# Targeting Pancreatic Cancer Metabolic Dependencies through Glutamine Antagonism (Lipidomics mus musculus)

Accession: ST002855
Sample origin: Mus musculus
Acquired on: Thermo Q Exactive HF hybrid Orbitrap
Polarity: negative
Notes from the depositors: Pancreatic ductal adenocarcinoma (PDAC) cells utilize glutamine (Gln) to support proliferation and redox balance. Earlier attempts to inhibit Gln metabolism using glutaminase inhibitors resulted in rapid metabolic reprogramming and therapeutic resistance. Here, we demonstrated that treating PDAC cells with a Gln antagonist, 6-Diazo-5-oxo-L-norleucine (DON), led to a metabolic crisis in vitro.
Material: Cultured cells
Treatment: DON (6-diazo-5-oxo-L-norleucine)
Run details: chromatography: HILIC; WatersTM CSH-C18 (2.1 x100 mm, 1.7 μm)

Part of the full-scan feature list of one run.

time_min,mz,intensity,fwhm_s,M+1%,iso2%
3.77,419.3017,3.5e4,7,21,-
3.77,463.2893,2.6e4,8,28,-
3.77,562.3132,9.5e3,7,-,-
3.77,403.2079,8.6e3,7,-,-
3.77,417.2237,8.4e3,7,-,-
3.77,655.9441,7.9e3,10,-,-
3.77,485.2110,6.0e3,7,-,-
3.79,425.2912,4.3e4,7,33,-
3.79,553.8754,4.1e4,7,20,-
3.79,385.2363,3.7e4,7,26,-
3.79,371.2204,2.5e4,7,-,-
3.79,388.2108,2.4e4,7,23,-
3.79,539.8597,1.4e4,7,-,-
3.79,361.1917,1.1e4,7,-,-
3.79,469.8541,1.0e4,12,-,-
3.79,453.2237,9.6e3,7,-,-
3.79,467.2391,7.6e3,7,-,-
3.79,553.9117,6.9e3,10,-,-
3.79,551.8801,6.5e3,12,-,-
3.81,415.2623,4.7e4,7,24,33
3.83,389.2912,3.5e4,7,-,-
3.83,465.3224,1.4e4,7,29,-
3.83,375.2753,5.9e3,7,-,-
3.85,405.2236,2.3e4,7,22,-
3.85,419.2394,2.1e4,8,24,-
3.85,487.2268,1.6e4,8,26,-
3.85,587.5084,1.2e4,7,47,-
3.85,501.2427,1.2e4,5,22,-
3.85,422.2139,9.1e3,5,-,-
3.85,569.2302,8.8e3,8,25,-
3.85,440.2841,8.1e3,5,-,-
3.85,473.2108,6.3e3,8,-,-
3.85,555.2144,6.3e3,8,-,-
3.85,501.3376,6.0e3,20,-,-
3.85,413.2224,5.9e3,5,-,-
3.96,566.3833,1.3e4,6,-,-
3.96,497.3066,6.4e3,37,-,-
3.99,394.2630,1.3e4,33,-,-
4.01,361.2363,4.0e4,7,17,-
4.01,364.2108,2.1e4,5,20,-
4.01,443.2393,1.1e4,7,27,-
4.01,429.2235,9.8e3,7,-,-
4.01,611.5085,7.3e3,5,-,-
4.01,511.2267,7.0e3,5,-,-
4.03,553.8752,5.5e4,16,15,-
4.03,539.8596,2.1e4,9,-,-
4.03,469.8538,1.4e4,12,-,-
4.03,422.9320,9.0e3,17,-,-
4.03,598.8942,7.5e3,14,-,-
4.03,511.8647,7.1e3,16,-,-
4.03,609.9023,6.7e3,14,-,-
4.03,641.8918,6.3e3,10,-,-
4.05,393.2796,2.3e4,22,34,-
4.05,372.3121,9.7e3,7,29,-
4.09,655.9437,9.9e3,17,23,-
4.09,551.8801,9.5e3,12,-,-
4.09,553.9115,9.1e3,17,-,-
4.09,711.2902,9.1e3,5,-,-
4.12,568.3987,3.7e4,8,36,-
4.12,554.3829,9.5e3,6,-,-
4.14,605.2667,1.9e4,6,34,-
4.14,472.2404,1.1e4,16,22,-
4.14,369.2409,1.1e4,58,24,-
4.14,639.2701,1.0e4,5,-,-
4.14,714.2894,9.4e3,6,-,-
4.14,563.2708,9.2e3,6,46,-
4.14,635.2597,8.3e3,5,-,-
4.14,451.8435,8.2e3,13,-,-
4.14,689.2394,6.9e3,5,-,-
4.14,561.3038,6.9e3,8,-,-
4.14,563.2824,5.8e3,5,-,-
4.16,523.2629,6.6e4,6,26,38
4.16,629.3110,5.2e4,6,25,-
4.16,615.2953,3.7e4,6,32,-
4.16,585.2536,2.3e4,6,35,-
4.16,697.2987,2.2e4,6,41,-
4.16,632.2854,1.7e4,6,36,-
4.16,711.3143,1.7e4,6,-,-
4.16,797.5800,1.4e4,5,49,-
4.16,608.2410,1.3e4,5,-,-
4.16,779.3017,1.2e4,5,-,-
4.16,650.3556,1.2e4,6,-,-
4.16,953.5988,1.1e4,4,-,-
4.16,445.2218,1.1e4,20,-,-
4.16,683.2829,1.0e4,5,-,-
4.16,765.2856,8.7e3,5,-,-
4.16,687.2701,8.2e3,6,-,-
4.16,546.3183,6.8e3,5,-,-
4.16,601.2797,6.5e3,5,-,-
4.16,581.2219,6.1e3,5,-,-
4.16,563.3020,6.1e3,5,-,-
4.18,464.3148,6.2e4,6,-,-
4.18,427.3067,8.7e3,14,-,-
4.27,490.1886,1.3e4,9,35,-
4.29,350.2572,7.5e3,7,-,-
4.31,466.3304,4.5e4,7,25,-
4.35,435.3330,2.1e4,7,24,-
4.35,389.3276,1.5e4,7,-,-
4.35,425.3044,1.0e4,7,-,-
4.35,417.3225,7.7e3,9,34,-
